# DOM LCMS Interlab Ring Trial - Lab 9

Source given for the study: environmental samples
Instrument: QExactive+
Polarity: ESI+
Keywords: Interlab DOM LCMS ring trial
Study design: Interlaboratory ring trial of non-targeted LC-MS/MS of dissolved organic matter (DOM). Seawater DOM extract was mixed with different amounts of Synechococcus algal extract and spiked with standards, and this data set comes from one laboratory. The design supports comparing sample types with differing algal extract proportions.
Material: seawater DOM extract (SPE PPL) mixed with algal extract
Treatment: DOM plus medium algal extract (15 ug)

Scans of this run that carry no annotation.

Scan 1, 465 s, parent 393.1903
| Product m/z | rel. int. |
| --- | --- |
| 241.122 | 28 |
| 255.138 | 30 |
| 287.164 | 27 |
| 301.143 | 28 |
| 315.159 | 57 |
| 333.169 | 40 |
| 343.154 | 35 |
| 361.164 | 44 |
| 375.179 | 44 |
| 393.188 | 100 |

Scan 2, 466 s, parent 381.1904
| Product m/z | rel. int. |
| --- | --- |
| 229.122 | 47 |
| 243.138 | 68 |
| 271.132 | 54 |
| 275.127 | 48 |
| 289.143 | 67 |
| 303.159 | 67 |
| 317.138 | 67 |
| 331.154 | 53 |
| 349.164 | 82 |
| 381.187 | 100 |

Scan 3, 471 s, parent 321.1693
| Product m/z | rel. int. |
| --- | --- |
| 171.138 | 24 |
| 187.112 | 20 |
| 201.127 | 21 |
| 229.122 | 18 |
| 243.138 | 23 |
| 261.148 | 29 |
| 289.143 | 24 |
| 289.179 | 20 |
| 303.159 | 25 |
| 321.168 | 100 |

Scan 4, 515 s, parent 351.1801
| Product m/z | rel. int. |
| --- | --- |
| 83.050 | 31 |
| 95.086 | 23 |
| 119.086 | 21 |
| 167.070 | 24 |
| 251.128 | 34 |
| 273.148 | 24 |
| 291.159 | 23 |
| 301.143 | 22 |
| 319.154 | 34 |
| 351.178 | 100 |

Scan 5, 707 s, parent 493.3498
| Product m/z | rel. int. |
| --- | --- |
| 67.952 | 23 |
| 69.071 | 1 |
| 96.881 | 6 |
| 121.101 | 1 |
| 191.875 | 1 |
| 225.110 | 3 |
| 383.294 | 1 |
| 389.473 | 1 |
| 443.316 | 1 |
| 493.350 | 100 |

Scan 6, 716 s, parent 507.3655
| Product m/z | rel. int. |
| --- | --- |
| 81.070 | 2 |
| 84.901 | 1 |
| 109.065 | 2 |
| 121.156 | 1 |
| 275.913 | 2 |
| 335.219 | 3 |
| 339.343 | 1 |
| 392.229 | 1 |
| 412.181 | 1 |
| 507.365 | 100 |

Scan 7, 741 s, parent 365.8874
| Product m/z | rel. int. |
| --- | --- |
| 62.982 | 30 |
| 96.881 | 6 |
| 129.988 | 100 |
| 197.975 | 9 |

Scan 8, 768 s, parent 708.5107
| Product m/z | rel. int. |
| --- | --- |
| 57.071 | 5 |
| 96.881 | 5 |
| 327.077 | 10 |
| 383.140 | 23 |
| 439.203 | 56 |
| 495.265 | 100 |
| 551.328 | 56 |
| 607.390 | 53 |
| 663.453 | 60 |
| 708.501 | 5 |

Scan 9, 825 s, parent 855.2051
| Product m/z | rel. int. |
| --- | --- |
| 95.020 | 3 |
| 95.023 | 4 |
| 96.879 | 17 |
| 118.882 | 2 |
| 226.867 | 2 |
| 413.858 | 2 |
| 543.211 | 3 |
| 572.495 | 2 |
| 629.475 | 13 |
| 855.205 | 100 |

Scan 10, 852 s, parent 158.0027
| Product m/z | rel. int. |
| --- | --- |
| 78.998 | 5 |
| 97.008 | 24 |
| 106.992 | 37 |
| 115.964 | 4 |
| 116.962 | 7 |
| 125.003 | 100 |
| 134.973 | 8 |
| 148.018 | 6 |

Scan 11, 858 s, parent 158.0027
| Product m/z | rel. int. |
| --- | --- |
| 78.998 | 4 |
| 97.008 | 23 |
| 106.992 | 32 |
| 116.962 | 5 |
| 125.003 | 100 |
| 134.973 | 7 |
| 148.018 | 6 |
